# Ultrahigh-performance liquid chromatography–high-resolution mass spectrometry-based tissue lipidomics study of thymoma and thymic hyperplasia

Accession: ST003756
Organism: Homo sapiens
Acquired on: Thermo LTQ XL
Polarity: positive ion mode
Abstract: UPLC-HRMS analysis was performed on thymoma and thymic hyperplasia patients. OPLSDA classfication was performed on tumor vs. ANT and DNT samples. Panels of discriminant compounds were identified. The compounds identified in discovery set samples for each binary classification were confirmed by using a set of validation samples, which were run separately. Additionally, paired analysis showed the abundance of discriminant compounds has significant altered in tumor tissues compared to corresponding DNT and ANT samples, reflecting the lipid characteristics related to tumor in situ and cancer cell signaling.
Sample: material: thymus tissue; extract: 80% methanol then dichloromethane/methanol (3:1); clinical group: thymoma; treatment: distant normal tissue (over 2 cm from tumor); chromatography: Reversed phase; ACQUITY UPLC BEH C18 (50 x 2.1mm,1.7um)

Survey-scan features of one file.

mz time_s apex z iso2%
881.750 1005 9.7e3 - -
898.619 1005 9.1e3 3 -
942.809 1005 8.4e3 - -
873.828 1005 2.4e4 1 -
198.686 1005 1.1e4 - -
198.680 1005 5.6e3 - -
190.809 1005 4.1e3 - -
752.707 1005 3.5e3 - -
102.091 1006 7.5e4 - -
926.845 1006 1.0e4 - -
115.122 1006 6.4e3 - -
196.805 1007 2.6e4 - -
976.829 1007 9.4e3 - -
811.740 1007 6.2e3 - -
460.268 1007 5.0e3 - -
119.089 1008 5.5e3 - -
220.039 1008 4.4e3 - -
166.086 1008 4.3e3 - -
660.638 1008 3.8e3 - -
136.061 1009 6.5e3 - -
116.106 1009 5.0e3 - -
194.060 1009 4.5e3 - -
318.942 1009 4.5e3 - -
187.126 1009 4.4e3 - -
416.372 1009 4.2e3 - -
250.972 1009 3.7e3 - -
787.677 1009 3.4e3 - -
894.751 1009 3.4e3 - -
891.737 1010 1.7e4 1 -
863.768 1010 1.4e4 - -
813.691 1010 8.3e3 1 -
881.696 1010 7.9e3 1 -
101.759 1010 5.4e3 - -
215.195 1010 3.9e3 - -
1142.262 1010 2.6e3 - -
865.722 1011 2.4e4 1 -
978.844 1011 2.3e4 1 27
101.648 1011 2.0e4 - -
907.710 1011 7.1e3 1 -
516.424 1011 6.2e3 - -
855.682 1011 4.9e3 - -
112.050 1011 3.4e3 - -
117.101 1011 3.2e3 - -
393.289 1011 3.1e3 - -
598.574 1011 2.8e3 - -
912.798 1012 7.6e4 1 -
102.757 1012 4.1e4 - -
102.869 1012 2.3e4 - -
940.830 1012 2.0e4 1 25
839.708 1012 1.4e4 1 -
886.746 1012 8.4e3 - -
175.163 1012 6.5e3 - -
886.837 1012 5.5e3 - -
118.122 1012 3.9e3 - -
105.871 1012 3.5e3 - -
352.247 1012 3.2e3 - -
315.416 1012 3.0e3 - -
268.076 1012 2.5e3 - -
324.216 1013 4.2e4 - -
929.753 1013 1.0e4 1 -
812.760 1013 5.9e3 - -
158.964 1013 5.1e3 - -
709.513 1013 4.6e3 - -
158.081 1013 4.6e3 - -
945.725 1013 3.7e3 - -
176.106 1013 3.2e3 - -
926.838 1014 9.2e3 - -
826.775 1014 8.2e3 - -
437.344 1014 7.2e3 - -
855.735 1015 4.3e3 - -
918.845 1015 3.3e3 - -
531.349 1016 5.2e3 - -
848.811 1017 5.3e4 - -
822.793 1017 2.6e4 1 -
218.138 1017 6.1e3 - -
900.707 1018 3.3e4 1 -
848.824 1018 2.6e4 1 -
848.684 1018 2.2e4 - -
900.663 1018 2.1e4 - -
875.659 1018 1.5e4 - -
901.739 1019 2.7e4 1 -
852.776 1019 2.2e4 - -
957.863 1019 1.8e4 - -
225.453 1019 1.8e4 - -
875.666 1019 1.7e4 - -
823.719 1019 1.4e4 - -
857.755 1019 1.1e4 1 -
121.120 1019 9.8e3 - -
905.752 1019 6.6e4 1 17
196.800 1019 5.1e4 - -
875.714 1019 5.0e4 1 -
218.699 1019 4.4e4 2 -
103.316 1019 3.9e4 - -
931.838 1019 3.4e4 1 -
225.203 1019 3.1e4 2 -
198.685 1019 2.2e4 - -
429.298 1019 2.1e4 - -
198.693 1019 2.1e4 - -
915.807 1019 2.0e4 - -
212.195 1019 1.9e4 - -
